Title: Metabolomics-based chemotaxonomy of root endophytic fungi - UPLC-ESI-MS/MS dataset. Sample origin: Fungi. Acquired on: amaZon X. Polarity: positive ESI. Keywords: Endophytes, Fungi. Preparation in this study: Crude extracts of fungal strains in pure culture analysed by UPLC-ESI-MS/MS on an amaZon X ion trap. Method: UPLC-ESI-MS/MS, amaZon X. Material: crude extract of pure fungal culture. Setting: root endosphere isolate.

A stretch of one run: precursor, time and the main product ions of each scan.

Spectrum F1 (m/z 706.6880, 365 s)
strong (>30%): 560.337 561.305
medium (5-30%): 387.049 398.373 508.061 508.961 676.034 687.065 688.105 689.125

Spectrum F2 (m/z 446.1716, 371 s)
strong (>30%): 236.084 254.060 398.071 428.126 429.029
medium (5-30%): 193.028 195.044 237.086 399.057 416.099

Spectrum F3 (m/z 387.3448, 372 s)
strong (>30%): 195.036
medium (5-30%): 153.058 193.020 196.039 257.066 355.014 369.069
weak (<5%): 165.012 177.051 178.025

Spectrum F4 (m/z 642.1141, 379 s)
strong (>30%): 398.085 446.066 447.074 606.057
medium (5-30%): 416.142 445.056 575.891 606.991 623.983 624.837

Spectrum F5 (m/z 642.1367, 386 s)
strong (>30%): 444.004 445.002 446.115 447.012 622.141 623.018 624.138 625.105
medium (5-30%): 387.127 398.106

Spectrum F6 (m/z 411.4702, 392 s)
strong (>30%): 205.029 216.946 221.009 363.002 377.010 395.028
medium (5-30%): 200.970 215.943 229.086 393.139

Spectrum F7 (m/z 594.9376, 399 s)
strong (>30%): 535.065 577.032 578.043
medium (5-30%): 387.066 401.078 521.064 536.059 543.036 553.083 575.092

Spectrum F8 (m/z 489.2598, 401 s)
strong (>30%): 414.029 469.257 470.134 471.124
medium (5-30%): 399.951 415.055 442.022 451.258 453.243 472.217

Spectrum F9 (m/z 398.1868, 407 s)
strong (>30%): 221.044 380.087
medium (5-30%): 190.054 203.021 222.066 348.069 352.085 362.082 381.068
weak (<5%): 350.135

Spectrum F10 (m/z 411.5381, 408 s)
strong (>30%): 184.958 204.055 215.966 217.000 221.064 382.027
medium (5-30%): 192.057 200.940 381.060 395.178

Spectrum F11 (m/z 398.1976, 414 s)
strong (>30%): 221.022 380.100
medium (5-30%): 190.082 203.000 348.053 352.059 353.127 362.120 379.133 381.065

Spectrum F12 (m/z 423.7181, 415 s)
strong (>30%): 207.092 232.033 366.079 405.253
medium (5-30%): 204.051 215.118 233.012 325.179 379.096 406.229

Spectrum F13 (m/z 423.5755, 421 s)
strong (>30%): 232.036 366.042
medium (5-30%): 176.044 204.030 233.049 338.059 367.020 379.083 395.085 405.204

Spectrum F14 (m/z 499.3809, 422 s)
strong (>30%): 308.135 439.065 480.159 481.070 482.064 483.063
medium (5-30%): 365.144 387.054 450.106 481.282

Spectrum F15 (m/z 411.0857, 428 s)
strong (>30%): 184.960 214.983 215.991 216.985 379.017 391.215 392.243
medium (5-30%): 291.145 373.295 393.197

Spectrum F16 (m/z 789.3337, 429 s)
strong (>30%): 387.042 403.072
medium (5-30%): 371.083 385.029 388.073 401.095 404.012 411.043 771.118 772.116

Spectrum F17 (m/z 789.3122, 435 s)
strong (>30%): 387.080 403.042
medium (5-30%): 371.053 385.124 388.061 401.036 404.037 771.159 772.129
weak (<5%): 343.014

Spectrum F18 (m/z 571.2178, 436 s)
strong (>30%): 203.039 317.086 363.067 379.150 380.152 387.042
medium (5-30%): 335.101 377.144 527.141 554.056

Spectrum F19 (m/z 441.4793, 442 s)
strong (>30%): 221.074 423.112
medium (5-30%): 233.098 243.055 265.129 293.152 405.234 406.260 422.243 424.261

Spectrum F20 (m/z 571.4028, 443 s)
strong (>30%): 379.151 387.047 388.064 527.088
medium (5-30%): 363.019 528.107 552.154 553.069 554.158 555.069

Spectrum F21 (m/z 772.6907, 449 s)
strong (>30%): 577.054 578.021 579.077 580.064 581.052
medium (5-30%): 387.071 547.090 561.101 563.102 582.104

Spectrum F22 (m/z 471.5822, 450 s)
strong (>30%): 211.126 269.169 453.232 454.212
medium (5-30%): 212.100 239.063 251.132 267.201 270.201 365.177

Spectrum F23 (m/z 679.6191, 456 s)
strong (>30%): 633.344 651.315 652.317 661.284
medium (5-30%): 439.294 538.260 552.320 553.235 634.335 662.293

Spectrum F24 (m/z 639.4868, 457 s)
strong (>30%): 379.177 492.240 611.311
medium (5-30%): 308.130 380.153 493.208 612.320
weak (<5%): 464.260 494.286 621.226

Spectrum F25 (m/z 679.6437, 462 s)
strong (>30%): 633.297 651.336 652.331 661.297
medium (5-30%): 538.314 539.236 552.278 580.306 634.324 662.272

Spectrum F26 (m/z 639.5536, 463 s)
strong (>30%): 379.214 492.258 611.281
medium (5-30%): 308.166 380.185 493.248 612.224 621.295
weak (<5%): 309.150 622.256

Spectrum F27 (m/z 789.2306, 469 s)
strong (>30%): 387.089 403.048
medium (5-30%): 325.090 388.087 401.038 404.058 771.103 772.164
weak (<5%): 371.072 402.137

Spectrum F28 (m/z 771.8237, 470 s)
strong (>30%): 563.088 577.018 578.025 579.050 580.056 581.062 651.107
medium (5-30%): 535.039 547.101 753.137

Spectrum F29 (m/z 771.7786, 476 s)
strong (>30%): 577.097 578.076 579.059
medium (5-30%): 535.116 537.057 563.076 580.074 581.054 729.143 739.037

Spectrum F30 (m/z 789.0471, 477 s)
strong (>30%): 387.051 403.061
medium (5-30%): 324.999 371.045 388.067 401.090 404.060 594.026 769.107 771.138

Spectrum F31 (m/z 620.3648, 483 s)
strong (>30%): 342.081 455.165
medium (5-30%): 343.122 454.678 456.137 603.212
weak (<5%): 221.048 279.163 392.221 602.251

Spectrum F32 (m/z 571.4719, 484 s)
strong (>30%): 387.070
medium (5-30%): 157.077 192.950 355.007 361.177 367.045 379.192 388.001 435.081 553.144

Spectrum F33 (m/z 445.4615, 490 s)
strong (>30%): 409.303 427.276
medium (5-30%): 253.088 321.207 391.285 392.281 410.308 428.242
weak (<5%): 309.204 411.291

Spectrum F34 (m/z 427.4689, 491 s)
strong (>30%): 409.282
medium (5-30%): 253.183 391.273 408.278 410.284
weak (<5%): 307.202 309.206 321.156 392.238 411.302

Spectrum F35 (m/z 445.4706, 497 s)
strong (>30%): 409.280 427.297 428.259
medium (5-30%): 253.169 391.266 407.300 408.274 410.277 425.294 426.259

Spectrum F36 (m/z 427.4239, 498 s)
strong (>30%): 409.294
medium (5-30%): 253.148 283.157 301.162 302.138 390.309 391.268 407.283 408.237 410.318

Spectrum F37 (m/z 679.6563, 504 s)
strong (>30%): 538.319 633.326 651.352 652.306 661.272
medium (5-30%): 467.189 495.199 580.288 634.335 660.161

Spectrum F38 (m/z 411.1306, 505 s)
strong (>30%): 267.107 311.165 375.265 391.275 393.281
medium (5-30%): 251.151 269.228 295.194 392.223 394.218

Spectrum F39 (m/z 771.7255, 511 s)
strong (>30%): 535.054 537.114 577.114 578.096 579.072 580.072 651.066 679.073 697.057
medium (5-30%): 563.084

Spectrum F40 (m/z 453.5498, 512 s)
strong (>30%): 257.059 383.145 417.219 435.256 436.206 437.263
medium (5-30%): 365.226 393.233 394.232 407.217

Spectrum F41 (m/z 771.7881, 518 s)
strong (>30%): 577.075 578.082 579.080
medium (5-30%): 535.042 537.137 580.054 651.072 697.064 739.113 753.232

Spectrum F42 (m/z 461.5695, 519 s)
strong (>30%): 425.278 443.263
medium (5-30%): 189.023 207.088 299.174 426.296 444.243
weak (<5%): 407.359 415.165 445.252

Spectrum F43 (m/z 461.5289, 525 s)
strong (>30%): 425.283 443.252
medium (5-30%): 207.119 407.263 415.172 426.284 427.307 442.259 444.236 445.222

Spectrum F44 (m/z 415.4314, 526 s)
strong (>30%): 119.058 211.911 397.273
medium (5-30%): 223.952 225.035 295.025 330.042 379.145 396.155 398.215

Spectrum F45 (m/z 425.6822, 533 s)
strong (>30%): 309.201 327.208 407.259
medium (5-30%): 281.256 310.190 311.176 337.185 379.238 389.268 408.251

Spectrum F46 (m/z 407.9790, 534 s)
strong (>30%): 309.168 337.180 338.141 389.268
medium (5-30%): 163.167 215.125 245.112 283.178 323.189 379.258

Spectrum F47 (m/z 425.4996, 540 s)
strong (>30%): 309.160 407.270
medium (5-30%): 217.151 267.113 310.175 327.184 337.193 389.271 408.266 409.345

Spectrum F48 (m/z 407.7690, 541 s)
strong (>30%): 337.182 338.145 363.192 366.131 389.230
medium (5-30%): 245.105 283.149 309.158 367.077 391.258

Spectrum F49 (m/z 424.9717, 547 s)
strong (>30%): 207.106 215.100 283.137 311.139 325.196 337.129 405.236 406.221 407.281
medium (5-30%): 301.166

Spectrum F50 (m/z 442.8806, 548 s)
strong (>30%): 423.237 425.256
medium (5-30%): 207.091 229.085 311.164 325.160 337.186 405.208 407.239 424.268

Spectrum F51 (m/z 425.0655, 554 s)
strong (>30%): 229.083 231.132 283.133 325.200 407.273
medium (5-30%): 257.124 307.186 389.274 405.218 408.184

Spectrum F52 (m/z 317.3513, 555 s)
strong (>30%): 189.960 203.081 204.958 225.914 247.032 271.118 287.203 297.041 298.193 299.120

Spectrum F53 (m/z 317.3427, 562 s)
strong (>30%): 203.053 228.968 285.190 297.091 297.341 298.065 298.314 299.078
medium (5-30%): 120.021 229.117

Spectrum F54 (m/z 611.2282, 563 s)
strong (>30%): 441.022 442.085 537.078 538.066 551.070 552.093 578.022 593.209
medium (5-30%): 576.979 594.225

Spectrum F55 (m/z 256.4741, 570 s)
strong (>30%): 185.147 219.210 237.158 239.084
medium (5-30%): 156.116 165.209 174.927 196.084 207.084 238.205

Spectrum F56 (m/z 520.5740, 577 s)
strong (>30%): 184.033 502.298
medium (5-30%): 185.039 503.273
weak (<5%): 504.353

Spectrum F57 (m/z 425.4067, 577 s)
strong (>30%): 211.091 293.154 319.163 379.253 389.233 390.205 407.223
medium (5-30%): 265.170 305.204 380.270

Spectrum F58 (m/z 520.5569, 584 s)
strong (>30%): 184.044 502.302 503.302
medium (5-30%): 185.030 365.124 504.293
weak (<5%): 314.994 356.369 479.256 501.253

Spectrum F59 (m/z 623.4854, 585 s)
strong (>30%): 369.140 423.208 495.228 551.202 569.138
medium (5-30%): 424.190 477.254 604.237 605.317 606.388

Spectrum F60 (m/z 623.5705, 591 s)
strong (>30%): 349.108 419.194 469.131
medium (5-30%): 262.958 299.130 423.170 468.099 477.281 607.183 621.421

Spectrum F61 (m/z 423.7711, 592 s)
strong (>30%): 298.069 377.238 378.257
medium (5-30%): 229.131 255.091 283.118 379.219 405.183 406.216 407.267

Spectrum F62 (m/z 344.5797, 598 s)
strong (>30%): 102.121 120.103 300.334
medium (5-30%): 102.985 268.214 282.273 301.283
weak (<5%): 162.991 244.947

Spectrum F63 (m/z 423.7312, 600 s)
strong (>30%): 377.254 394.266 397.244 405.261
medium (5-30%): 255.100 267.104 298.068 379.306 396.243 406.246

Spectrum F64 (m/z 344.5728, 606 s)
strong (>30%): 102.106 120.095 163.011 187.213 300.289
medium (5-30%): 186.155 215.143 240.197 244.967 288.129

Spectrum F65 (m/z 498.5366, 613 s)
strong (>30%): 480.337 481.366
medium (5-30%): 236.082 479.420
weak (<5%): 482.320

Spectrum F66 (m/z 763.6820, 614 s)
strong (>30%): 691.235 719.316 720.286
medium (5-30%): 441.156 465.197 545.151 563.184 617.196 665.230 721.309

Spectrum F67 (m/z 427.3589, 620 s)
strong (>30%): 267.168 285.171 391.263 409.246
medium (5-30%): 161.146 217.120 307.167 392.288 408.255 410.207

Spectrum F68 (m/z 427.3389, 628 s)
strong (>30%): 309.221 391.261 408.252 409.261 410.283
medium (5-30%): 267.129 285.149 326.227 381.208 407.237

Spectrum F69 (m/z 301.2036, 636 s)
strong (>30%): 215.116 219.022 222.808 230.183 233.053 245.009 255.045 271.231 282.301 283.089

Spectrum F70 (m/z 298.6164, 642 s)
strong (>30%): 109.147 189.147 210.990 253.146 268.272 279.143 279.263 281.115
medium (5-30%): 180.990 237.178

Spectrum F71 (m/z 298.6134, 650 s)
strong (>30%): 158.141 196.991 265.053 279.194
medium (5-30%): 157.083 237.084 241.084 243.117

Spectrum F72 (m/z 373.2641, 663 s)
strong (>30%): 120.109 353.247 354.318 356.210
medium (5-30%): 268.207 310.367 328.336 346.186 355.147 370.878

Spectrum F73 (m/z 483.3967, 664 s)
strong (>30%): 419.317 463.295 464.253 465.335 466.346
medium (5-30%): 217.137 283.139 417.294 435.297 445.280

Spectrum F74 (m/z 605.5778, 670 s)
strong (>30%): 493.204 494.249 585.322
medium (5-30%): 431.239 473.170 491.215 586.269 587.339 588.355 600.201

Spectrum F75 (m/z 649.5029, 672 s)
strong (>30%): 236.072 535.246 584.214 629.314 631.364
medium (5-30%): 536.244 585.240 586.233 632.463 633.201

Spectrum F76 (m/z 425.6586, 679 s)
strong (>30%): 365.186
medium (5-30%): 281.105 366.177 369.103 407.313 409.330
weak (<5%): 207.089 309.047

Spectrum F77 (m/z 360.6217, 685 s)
strong (>30%): 268.314
medium (5-30%): 269.332 342.134
weak (<5%): 332.168 341.286

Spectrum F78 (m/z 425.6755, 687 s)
strong (>30%): 365.166 407.315 408.301
medium (5-30%): 281.149 309.130 337.203 366.176 397.208 406.299 409.273

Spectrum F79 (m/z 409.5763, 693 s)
strong (>30%): 267.133 309.183 321.198
medium (5-30%): 213.102 251.153 265.183 268.133 307.153 322.233 391.225

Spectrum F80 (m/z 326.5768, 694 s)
strong (>30%): 186.204
medium (5-30%): 184.179 187.183 307.215
weak (<5%): 137.115 141.022 199.084 207.084 214.992 309.239

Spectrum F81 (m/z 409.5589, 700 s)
strong (>30%): 213.080 267.123 309.190 334.112 335.135 378.154 391.258
medium (5-30%): 268.177 295.192 321.204

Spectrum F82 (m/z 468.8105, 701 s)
strong (>30%): 368.345
medium (5-30%): 311.284 312.352 328.297 369.344
weak (<5%): 329.319 370.413

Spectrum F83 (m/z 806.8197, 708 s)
strong (>30%): 384.143 545.206 645.257 646.242
medium (5-30%): 266.118 385.168 402.135 546.197 647.201
weak (<5%): 284.091

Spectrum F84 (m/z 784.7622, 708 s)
strong (>30%): 244.140 262.096 523.189
medium (5-30%): 234.085 245.094 263.130 362.169 495.195 541.193 756.387

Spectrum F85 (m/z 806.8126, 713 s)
strong (>30%): 384.150 545.214 645.267
medium (5-30%): 266.108 385.111 402.122 546.222 646.217 647.206
weak (<5%): 386.131

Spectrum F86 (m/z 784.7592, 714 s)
strong (>30%): 244.095 262.125
medium (5-30%): 234.135 245.064 362.114 523.231 524.216 541.135 623.223 756.351

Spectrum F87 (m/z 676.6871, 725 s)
strong (>30%): 336.116 350.174 549.265 563.289
medium (5-30%): 218.106 337.118 449.163 463.230 550.257 564.272

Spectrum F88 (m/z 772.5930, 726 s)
strong (>30%): 350.191 384.149 511.254 611.273 645.236
medium (5-30%): 266.107 385.146 545.185 612.246 646.279

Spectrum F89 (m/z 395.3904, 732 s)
strong (>30%): 269.183 293.169 311.207 377.276
medium (5-30%): 251.174 271.171 307.151 312.166 325.220 378.316

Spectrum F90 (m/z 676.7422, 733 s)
strong (>30%): 336.160 350.147 463.220 481.174 549.269 563.279 657.302 658.396
medium (5-30%): 351.110 641.356

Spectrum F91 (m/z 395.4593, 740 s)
strong (>30%): 228.244 269.186 307.224 311.191 377.295
medium (5-30%): 293.212 324.171 325.212 335.204 376.277

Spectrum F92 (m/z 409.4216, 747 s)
strong (>30%): 211.094 269.164 391.277
medium (5-30%): 251.155 267.135 295.194 296.087 321.191 381.282 392.253

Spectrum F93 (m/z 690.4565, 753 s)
strong (>30%): 336.124 350.165 563.276 577.289
medium (5-30%): 232.088 351.158 463.202 477.241 564.286 578.290

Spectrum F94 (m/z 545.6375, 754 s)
strong (>30%): 291.118 349.135 435.213 483.245 526.187 526.415 527.224 527.398 529.332 530.237

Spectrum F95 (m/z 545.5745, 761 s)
strong (>30%): 363.308 417.205 498.123 500.108 526.151 526.359 527.271 528.380 529.392 530.077

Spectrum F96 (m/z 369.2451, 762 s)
strong (>30%): 252.249 267.209 276.201 283.232 326.306 327.097 333.267 338.220 349.180 351.257

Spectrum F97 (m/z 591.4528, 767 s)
strong (>30%): 411.357 412.334
medium (5-30%): 429.359 430.336
weak (<5%): 553.368 554.340

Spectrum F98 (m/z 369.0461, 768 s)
strong (>30%): 227.092 229.115 317.241 326.120 327.078 333.246 344.812 345.234 349.348 352.180

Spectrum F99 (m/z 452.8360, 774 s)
strong (>30%): 312.340
medium (5-30%): 172.123 310.384 313.334
weak (<5%): 314.318

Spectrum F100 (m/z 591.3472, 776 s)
strong (>30%): 411.361
medium (5-30%): 412.337 429.364 430.402 553.307 554.370 555.378 573.296 574.350 589.371

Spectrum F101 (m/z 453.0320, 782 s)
strong (>30%): 309.141 312.371 325.133 411.167 413.173
medium (5-30%): 295.143 313.387 432.213 433.200 433.981

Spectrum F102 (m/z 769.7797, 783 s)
strong (>30%): 309.104 311.127 325.141 326.137 411.178 656.465
medium (5-30%): 279.203 295.073 657.703 658.438

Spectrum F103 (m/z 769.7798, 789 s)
strong (>30%): 309.219 408.286 489.350 515.368 609.226 625.258 655.391 749.495 750.563 764.449

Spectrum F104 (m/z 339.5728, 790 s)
strong (>30%): 303.263 321.276
medium (5-30%): 153.094 157.094 185.046 186.241 227.235 241.239 320.661 322.277

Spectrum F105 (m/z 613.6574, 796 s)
strong (>30%): 331.156
medium (5-30%): 287.054 332.103 525.251 526.459 566.445 594.219 595.342 596.424 597.407

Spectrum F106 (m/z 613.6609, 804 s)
strong (>30%): 313.194 331.138 611.461
medium (5-30%): 255.119 307.250 594.234 595.052 595.373 597.305 597.504

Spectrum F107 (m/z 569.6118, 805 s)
strong (>30%): 287.136 371.154 388.262 491.281 549.445 550.415 551.136 551.375 552.416 553.305

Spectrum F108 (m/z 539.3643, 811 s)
strong (>30%): 194.974 307.260 365.252 377.276 465.407 498.143 520.332 521.323 522.330 523.314

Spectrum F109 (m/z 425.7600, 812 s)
strong (>30%): 408.263 409.286
medium (5-30%): 267.118 270.072 285.159 296.062 301.151 379.176 406.306 407.320

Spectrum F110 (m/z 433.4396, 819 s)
strong (>30%): 196.085 208.147 247.179 282.271 319.147 341.316 391.334 415.235 416.335 423.211

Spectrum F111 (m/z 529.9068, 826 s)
strong (>30%): 191.991 357.335 387.147 443.115 492.492 493.299 510.147 512.433 519.741 524.928

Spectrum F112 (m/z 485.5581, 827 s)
strong (>30%): 255.158 463.238 464.319 465.315 466.332 481.295
medium (5-30%): 413.375 467.392 482.270 483.275

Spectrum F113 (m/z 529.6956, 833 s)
strong (>30%): 270.308 271.289 272.272
medium (5-30%): 283.255 300.273 301.288 302.276 483.273 509.535
weak (<5%): 282.185

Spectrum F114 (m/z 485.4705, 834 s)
strong (>30%): 240.303 256.085 313.247 395.405 466.332 468.376
medium (5-30%): 229.097 254.053 427.138 467.104

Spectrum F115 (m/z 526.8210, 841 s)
strong (>30%): 270.248
medium (5-30%): 271.268 282.198 300.243 508.522
weak (<5%): 301.354 490.506 509.543

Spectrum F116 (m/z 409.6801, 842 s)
strong (>30%): 285.132 339.162
medium (5-30%): 133.066 189.045 203.071 217.055 267.209 269.117 283.144 286.188

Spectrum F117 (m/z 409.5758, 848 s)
strong (>30%): 285.143 339.191 391.301
medium (5-30%): 189.052 270.132 283.093 284.116 286.151 307.154 392.300

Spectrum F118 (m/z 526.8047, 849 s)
strong (>30%): 270.275
medium (5-30%): 243.006 271.257 282.294 300.244 327.216 508.437
weak (<5%): 393.269 484.151 509.511
